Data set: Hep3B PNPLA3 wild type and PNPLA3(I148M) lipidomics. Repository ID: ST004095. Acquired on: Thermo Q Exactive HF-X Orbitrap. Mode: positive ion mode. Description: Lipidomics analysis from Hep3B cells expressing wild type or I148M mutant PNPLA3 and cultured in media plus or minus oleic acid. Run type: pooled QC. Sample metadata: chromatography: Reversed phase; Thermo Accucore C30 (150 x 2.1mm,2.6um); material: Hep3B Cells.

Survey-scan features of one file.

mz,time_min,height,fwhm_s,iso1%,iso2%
1649.458,19.73,1.9e7,11,128,73
882.754,19.73,8.6e6,5,64,-
547.471,19.74,2.3e7,11,37,-
846.754,19.76,7.9e8,12,59,19
1675.474,19.76,1.4e7,9,-,-
922.785,19.77,3.7e8,5,68,24
851.709,19.77,1.7e7,13,64,27
927.740,19.77,8.2e6,5,51,-
1725.487,19.79,8.5e6,6,112,93
601.518,19.79,8.1e6,9,52,-
1751.507,19.79,8.0e6,5,108,74
896.769,19.80,3.2e8,5,63,-
1676.477,19.80,1.6e7,9,58,24
1701.488,19.80,1.1e7,7,91,58
872.769,19.82,4.0e8,13,62,20
603.534,19.82,1.2e7,6,42,-
573.487,19.82,9.1e6,10,43,-
870.754,19.83,8.7e7,5,63,-
1024.832,19.83,2.2e7,5,70,34
998.816,19.85,2.3e7,5,73,-
782.722,19.88,1.4e7,5,-,-
884.769,19.89,4.0e7,5,59,21
910.785,19.89,3.7e7,8,69,25
877.725,19.89,1.5e7,10,58,20
701.619,19.91,3.9e7,264,-,-
858.754,19.91,1.1e7,5,80,-
903.741,19.91,9.0e6,5,64,-
972.801,19.94,2.5e7,4,74,-
936.800,19.94,1.7e7,9,73,-
953.756,19.94,1.6e7,5,78,24
948.801,19.95,9.2e8,6,69,24
685.624,19.95,1.8e7,261,-,-
603.534,19.95,1.3e7,7,45,-
922.785,19.98,6.8e8,5,68,-
808.738,19.98,1.8e8,6,56,17
834.754,19.99,2.5e8,8,62,18
860.769,19.99,1.8e8,11,59,19
702.622,19.99,1.9e7,249,-,-
681.650,19.99,1.3e7,261,-,-
927.741,19.99,1.2e7,6,66,-
